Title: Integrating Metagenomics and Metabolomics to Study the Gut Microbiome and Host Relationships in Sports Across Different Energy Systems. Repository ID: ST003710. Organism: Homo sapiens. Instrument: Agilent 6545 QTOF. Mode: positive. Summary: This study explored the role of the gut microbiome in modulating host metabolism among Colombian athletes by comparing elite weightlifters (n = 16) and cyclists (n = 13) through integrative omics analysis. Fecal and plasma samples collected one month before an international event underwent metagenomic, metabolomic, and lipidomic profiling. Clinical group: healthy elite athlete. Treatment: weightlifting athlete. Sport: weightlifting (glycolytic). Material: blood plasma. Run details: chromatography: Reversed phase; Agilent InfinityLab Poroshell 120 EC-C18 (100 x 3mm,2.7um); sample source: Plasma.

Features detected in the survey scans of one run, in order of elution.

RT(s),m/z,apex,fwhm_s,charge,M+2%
604,227.201,2.0e3,4,-,-
604,187.111,1.8e3,4,-,-
604,201.128,1.5e3,13,-,-
606,380.257,8.8e3,4,1,-
606,287.200,1.8e3,3,-,-
606,362.246,1.7e3,4,-,-
606,785.591,1.6e3,14,-,-
607,344.280,3.5e3,5,-,-
607,463.232,1.7e3,4,-,-
609,158.190,1.6e3,5,-,-
611,585.271,2.2e3,4,-,-
612,396.311,4.3e3,4,1,-
612,299.139,3.2e3,4,-,-
612,111.044,1.8e3,5,-,-
612,1087.255,1.2e3,4,-,-
613,415.212,8.7e3,4,1,-
613,119.086,8.0e3,4,-,-
613,184.073,7.9e3,5,-,-
613,437.194,5.0e3,5,1,-
613,606.259,4.3e3,4,-,-
613,510.279,3.8e3,3,-,-
613,506.265,3.2e3,3,-,-
613,101.060,2.7e3,6,-,-
613,557.197,2.5e3,4,-,-
613,568.234,2.4e3,4,-,-
613,453.167,2.3e3,4,-,-
613,567.227,2.3e3,5,-,-
613,578.267,1.5e3,5,-,-
613,300.327,1.4e3,7,-,-
613,615.158,1.3e3,4,-,-
614,429.302,2.1e3,4,-,-
614,125.000,1.3e3,8,-,-
615,553.278,1.4e3,3,-,-
616,317.358,9.3e3,5,-,-
616,106.086,6.2e3,4,-,-
616,360.328,1.3e3,5,-,-
618,272.295,4.6e3,5,-,-
619,165.054,1.2e3,9,-,-
619,519.129,1.2e3,6,-,-
620,75.945,4.3e3,16,-,-
620,512.336,4.3e3,5,1,-
620,476.278,2.6e3,4,-,-
620,106.942,1.4e3,9,-,-
620,93.984,1.2e3,21,-,-
621,282.280,2.4e3,5,-,-
623,312.161,2.6e3,8,-,-
623,516.307,2.0e3,4,-,-
623,228.269,1.9e3,5,-,-
623,235.206,1.6e3,29,-,-
623,1087.065,1.5e3,10,-,-
623,99.959,1.2e3,40,-,-
624,500.277,4.1e3,4,1,-
624,540.307,3.7e3,4,-,-
624,382.272,2.1e3,4,-,-
624,560.291,1.2e3,4,-,-
624,617.240,1.1e3,4,-,-
625,195.120,1.3e3,6,-,-
626,482.324,2.0e3,4,-,-
626,118.097,1.2e3,23,-,-
627,564.307,5.6e3,5,1,-
627,374.328,3.6e3,4,-,-
627,584.294,1.4e3,4,-,-
627,486.378,1.3e3,4,-,-
628,293.211,1.5e3,5,-,-
629,77.039,3.8e3,6,-,-
629,119.086,2.7e3,10,-,-
629,416.339,2.4e3,5,-,-
629,415.212,2.2e3,6,-,-
629,105.045,2.0e3,7,-,-
629,242.284,1.3e3,6,-,-
630,317.359,8.5e3,4,-,-
630,298.311,5.0e3,4,-,-
630,255.138,1.6e3,6,-,-
630,360.328,1.5e3,5,-,-
630,534.317,1.4e3,4,-,-
631,104.107,4.0e3,12,-,-
631,300.291,2.1e3,4,-,-
631,506.325,1.7e3,5,-,-
632,540.307,5.0e3,4,-,-
632,314.306,2.2e3,6,1,-
632,229.086,2.1e3,5,-,-
632,509.336,1.6e3,4,-,-
633,258.279,5.4e3,5,1,-
633,357.280,4.9e3,4,1,-
633,454.330,1.8e3,4,-,-
633,151.039,1.7e3,5,-,-
634,305.117,8.1e3,4,1,-
634,360.348,6.3e3,4,-,-
634,272.295,4.5e3,4,-,-
634,312.160,3.5e3,3,-,-
634,346.009,1.3e3,22,-,-
635,256.300,7.5e3,5,1,-
635,452.278,4.8e3,5,1,-
635,344.279,1.9e3,7,-,-
635,68.982,1.2e3,21,-,-
636,302.020,3.2e3,20,-,-
636,566.323,1.3e3,4,-,-
637,212.238,9.1e3,5,1,-
637,361.274,3.4e3,4,-,-
637,478.266,1.3e3,5,-,-
638,583.213,3.2e3,6,1,-
638,593.243,3.1e3,5,1,-
638,548.243,2.5e3,4,1,-
638,604.282,2.4e3,4,-,-
638,651.200,2.3e3,3,-,-
638,614.269,1.8e3,6,-,-
638,496.373,1.6e3,5,-,-
638,578.277,1.5e3,5,-,-
638,315.235,1.4e3,4,-,-
639,536.294,4.8e3,4,1,-
639,532.280,4.0e3,4,-,-
639,632.276,3.9e3,5,-,-
639,661.227,2.2e3,6,-,-
639,585.270,2.2e3,5,-,-
639,457.233,2.0e3,8,-,-
639,641.171,1.8e3,6,-,-
639,102.946,1.7e3,4,-,-
639,466.354,1.7e3,4,-,-
639,584.262,1.7e3,4,-,-
639,184.087,1.3e3,7,-,-
640,224.064,2.8e3,6,-,-
640,299.139,2.2e3,4,-,-
640,504.307,1.7e3,7,-,-
640,158.154,1.4e3,10,-,-
640,396.312,1.2e3,13,-,-
640,207.033,1.2e3,4,-,-
641,223.064,8.6e3,4,-,-
641,281.052,6.7e3,4,-,-
641,225.043,4.2e3,4,-,-
641,703.575,1.5e3,11,1,-
641,209.012,1.2e3,6,-,-
642,344.317,2.9e3,4,-,-
643,544.342,3.6e3,5,1,-
645,107.049,3.2e3,14,-,-
645,105.034,2.6e3,8,-,-
645,422.327,1.6e3,4,-,-
646,314.306,7.6e3,4,1,-
646,297.297,1.3e3,4,-,-
646,93.956,1.1e3,14,-,-
647,296.295,3.5e3,5,-,-
647,412.321,3.4e3,5,1,-
647,418.306,3.2e3,4,-,-
647,257.227,2.9e3,3,-,-
648,561.284,1.8e3,4,-,-
649,442.354,2.3e3,9,-,-
649,619.288,1.5e3,5,-,-
649,102.091,1.4e3,16,-,-
649,67.998,1.2e3,7,-,-
651,269.118,3.2e3,4,-,-
651,295.228,2.6e3,5,-,-
651,277.217,1.6e3,5,-,-
651,200.201,1.4e3,6,-,-
652,621.303,3.2e3,6,-,-
652,643.285,2.6e3,4,-,-
652,287.237,1.8e3,4,-,-
652,585.282,1.4e3,5,-,-
652,677.216,1.3e3,7,-,-
652,627.296,1.2e3,7,-,-
653,98.984,9.1e3,6,-,-
653,547.298,7.3e3,4,2,-
653,526.293,5.8e3,4,1,-
653,483.249,5.3e3,5,-,-
653,609.230,4.9e3,6,1,35
653,806.463,4.7e3,4,-,-
653,658.290,3.2e3,6,1,-
653,166.063,3.2e3,4,-,-
653,865.342,3.0e3,5,1,-
653,240.100,2.5e3,5,-,-
653,637.420,2.3e3,4,-,-
653,588.314,2.3e3,7,-,-
653,612.233,2.2e3,4,1,-
653,642.249,2.1e3,6,-,-
653,829.319,1.9e3,5,-,-
653,687.246,1.8e3,6,-,-
653,585.254,1.8e3,5,-,-
653,1022.628,1.7e3,4,-,-
653,589.316,1.7e3,4,-,-
653,688.246,1.6e3,5,-,-
653,577.259,1.4e3,4,-,-
653,602.255,1.3e3,6,-,-
654,574.259,6.1e3,5,1,-
654,258.110,3.0e3,5,-,-
654,622.265,2.9e3,4,-,-
654,1085.651,2.1e3,4,-,-
654,630.297,1.7e3,6,-,-
654,319.195,1.4e3,6,-,-
654,536.282,1.2e3,4,-,-
655,1065.678,2.1e3,4,-,-
655,135.117,1.5e3,5,-,-
655,242.285,1.4e3,6,-,-
656,590.321,6.6e3,3,1,-
656,1087.669,4.6e3,4,1,-
656,526.331,2.3e3,10,-,-
656,606.297,1.9e3,5,-,-
656,711.245,1.6e3,4,-,-
656,480.346,1.4e3,4,-,-
656,386.326,1.2e3,12,-,-
657,582.296,8.7e3,5,1,-
657,223.133,5.6e3,5,-,-
657,643.258,3.9e3,6,1,34
657,586.309,3.6e3,4,-,-
657,633.228,3.4e3,3,-,-
657,598.260,2.6e3,4,-,-
657,682.292,2.0e3,4,-,-
657,667.257,1.6e3,4,-,-
659,358.278,1.5e3,5,-,-
659,121.072,1.3e3,9,-,-
660,224.128,4.5e3,72,-,-
660,109.101,1.5e3,31,-,-
660,118.098,1.2e3,23,-,-
661,119.088,1.6e3,10,-,-
661,397.310,1.5e3,7,-,-
661,128.950,1.3e3,6,-,-
661,102.947,1.3e3,7,-,-
662,293.175,3.6e3,4,-,-
663,338.342,5.0e3,10,-,-
663,222.112,1.4e3,11,-,-
663,279.232,1.2e3,7,-,-
664,460.282,6.4e3,4,-,-
664,306.280,5.5e3,4,-,-
664,385.274,3.9e3,4,-,-
664,804.553,3.8e3,4,1,-
664,1003.578,3.3e3,4,1,-
664,780.554,3.1e3,6,1,-
664,516.246,2.5e3,5,-,-
664,216.063,1.8e3,4,-,-
664,759.624,1.7e3,10,-,-
664,820.526,1.3e3,12,-,-
664,811.667,1.1e3,16,1,-
665,524.275,6.7e3,4,-,-
665,807.571,1.6e3,11,-,-
666,997.627,8.2e3,4,-,-
666,1045.623,3.3e3,3,-,-
666,591.322,3.0e3,4,-,-
667,623.441,9.2e3,4,1,-
667,562.309,8.0e3,10,-,-
667,574.259,7.8e3,7,1,54
667,798.978,6.6e3,4,2,-
667,1059.146,5.9e3,4,-,-
667,790.991,5.8e3,4,2,-
667,532.322,5.2e3,4,2,-
667,865.343,3.4e3,6,-,-
667,1062.155,3.3e3,4,-,-
667,1084.640,2.9e3,6,-,-
667,578.258,2.7e3,7,-,-
667,615.263,2.7e3,8,1,54
667,564.308,2.5e3,9,-,-
667,279.647,1.3e3,4,-,-
668,539.313,8.8e3,4,2,-
668,531.324,5.0e3,5,2,-
668,240.100,3.8e3,4,-,-
668,637.420,3.2e3,7,1,-
668,1070.640,2.7e3,5,2,-
668,364.186,2.3e3,6,-,-
668,312.029,2.1e3,5,-,-
668,1096.600,2.1e3,5,-,-
668,378.663,1.7e3,4,-,-
668,546.301,1.4e3,7,-,-
669,818.963,9.1e3,5,2,-
669,803.986,7.2e3,5,2,-
669,1090.129,7.2e3,5,2,-
669,818.463,4.9e3,4,-,-
669,281.296,4.6e3,5,-,-
669,558.797,4.4e3,4,-,-
669,166.063,3.4e3,5,-,-
669,591.264,2.2e3,6,-,-
669,1081.633,1.9e3,4,-,-
669,811.479,1.9e3,4,-,-
669,148.532,1.8e3,5,-,-
669,1074.155,1.8e3,5,-,-
669,1094.637,1.5e3,4,-,-
670,1074.656,8.4e3,3,2,-
670,560.299,7.8e3,5,1,-
670,526.330,5.7e3,5,1,-
670,815.986,5.2e3,4,2,-
670,830.964,5.0e3,6,2,-
670,1083.638,5.0e3,7,-,-
670,483.248,4.6e3,8,1,-
670,563.313,4.0e3,8,-,-
670,559.801,3.6e3,5,-,-
670,604.293,3.5e3,8,1,-
670,802.988,2.9e3,4,2,-
670,560.801,2.6e3,5,-,-
670,543.824,2.2e3,4,-,-
670,600.260,2.0e3,6,-,-
670,570.797,1.9e3,6,2,-
670,889.343,1.9e3,5,-,-
670,829.956,1.9e3,4,2,-
670,1063.217,1.7e3,4,-,-
670,556.320,1.5e3,6,-,-
670,822.975,1.5e3,4,-,-
671,643.258,5.2e3,5,1,-
671,586.309,3.9e3,6,1,77
671,598.261,3.0e3,6,-,-
671,507.247,2.2e3,5,-,-
671,610.309,1.5e3,8,-,-
671,602.255,1.4e3,5,-,-
671,628.295,1.2e3,5,-,-
672,658.291,4.7e3,5,1,-
672,609.231,3.6e3,5,1,55
672,630.297,3.0e3,4,-,-
672,642.246,2.3e3,10,-,-
672,633.229,2.3e3,4,-,-
672,677.216,2.1e3,4,-,-
672,640.285,2.1e3,10,-,-
672,687.247,2.1e3,4,-,-
672,625.247,1.2e3,5,-,-
673,496.340,6.7e3,5,-,-
673,302.020,2.3e3,27,-,-
673,667.187,1.7e3,4,-,-
673,149.060,1.5e3,11,-,-
673,117.935,1.5e3,21,-,-
675,512.351,1.5e3,4,-,-
676,315.196,5.3e3,5,-,-
676,133.101,4.0e3,4,-,-
676,466.293,2.3e3,5,-,-
676,189.091,2.3e3,3,-,-
676,105.070,2.1e3,8,-,-
676,337.178,1.4e3,6,-,-
677,478.294,9.4e3,5,1,-
677,242.285,4.8e3,5,-,-
677,135.044,4.3e3,28,-,-
677,75.974,1.2e3,5,-,-
677,122.054,1.2e3,25,-,-
678,454.293,7.9e3,5,-,-
678,99.948,3.5e3,30,-,-
678,88.932,3.4e3,29,-,-
678,119.087,1.6e3,10,-,-
678,106.992,1.3e3,25,-,-
679,313.274,9.4e3,9,1,-
680,530.323,3.9e3,4,-,-
680,186.221,1.4e3,4,-,-
680,107.085,1.3e3,11,-,-
681,558.297,3.0e3,5,-,-
681,786.655,1.9e3,13,-,-
682,523.298,6.4e3,5,-,-
682,1037.654,5.9e3,4,1,-
682,1039.668,5.7e3,3,-,-
682,564.315,3.7e3,8,-,-
682,767.986,3.1e3,3,-,-
682,555.294,1.6e3,5,-,-
682,1069.586,1.6e3,4,-,-
682,823.330,1.6e3,4,-,-
682,580.266,1.5e3,5,-,-
682,295.194,1.4e3,8,-,-
682,482.284,1.4e3,5,-,-
682,863.322,1.2e3,4,-,-
683,596.264,9.3e3,6,1,44
683,1080.564,9.0e3,5,1,49
683,538.309,8.9e3,6,1,25
683,1004.662,8.7e3,4,-,-
683,770.966,8.7e3,4,2,-
683,1018.131,7.3e3,4,-,-
683,1074.597,6.0e3,4,1,-
683,1035.639,6.0e3,4,-,-
683,459.249,5.8e3,5,1,-
683,770.465,5.6e3,4,-,-
683,515.314,5.5e3,5,-,-
683,524.302,4.9e3,4,-,-
683,522.798,4.8e3,4,-,-
683,258.111,4.5e3,4,-,-
683,754.990,4.3e3,4,2,-
683,580.293,4.2e3,5,1,-
683,166.063,4.0e3,4,-,-
683,566.309,3.7e3,6,1,-
683,507.325,3.6e3,4,-,-
683,841.342,3.0e3,5,1,-
683,613.420,3.0e3,4,-,-
683,803.980,2.9e3,4,2,-
683,1031.634,2.7e3,4,-,-
683,525.298,2.6e3,4,-,-
683,830.554,2.5e3,5,-,-
683,765.985,2.4e3,4,-,-
683,591.263,2.4e3,5,-,-
683,185.102,2.3e3,4,-,-
683,766.990,2.1e3,4,-,-
683,1091.601,2.0e3,4,1,-
683,277.217,2.0e3,5,-,-
683,600.264,1.8e3,7,-,-
683,550.258,1.8e3,4,-,-
683,552.262,1.7e3,5,-,-
683,578.257,1.6e3,6,-,-
683,475.223,1.5e3,5,-,-
683,1090.592,1.4e3,6,-,-
684,240.100,3.3e3,5,-,-
684,759.628,1.7e3,15,-,-
684,533.787,1.7e3,4,-,-
684,588.234,1.4e3,6,-,-
684,586.309,1.3e3,9,-,-
684,792.590,1.2e3,46,-,-
684,783.337,1.2e3,4,-,-
685,528.309,9.1e3,4,1,-
685,585.229,4.5e3,8,1,41
685,809.589,4.3e3,20,-,-
685,579.263,3.8e3,8,-,-
685,618.247,3.2e3,6,-,-
685,653.216,2.4e3,7,-,-
685,616.286,2.2e3,6,-,-
685,398.327,1.9e3,3,-,-
685,663.246,1.7e3,9,1,-
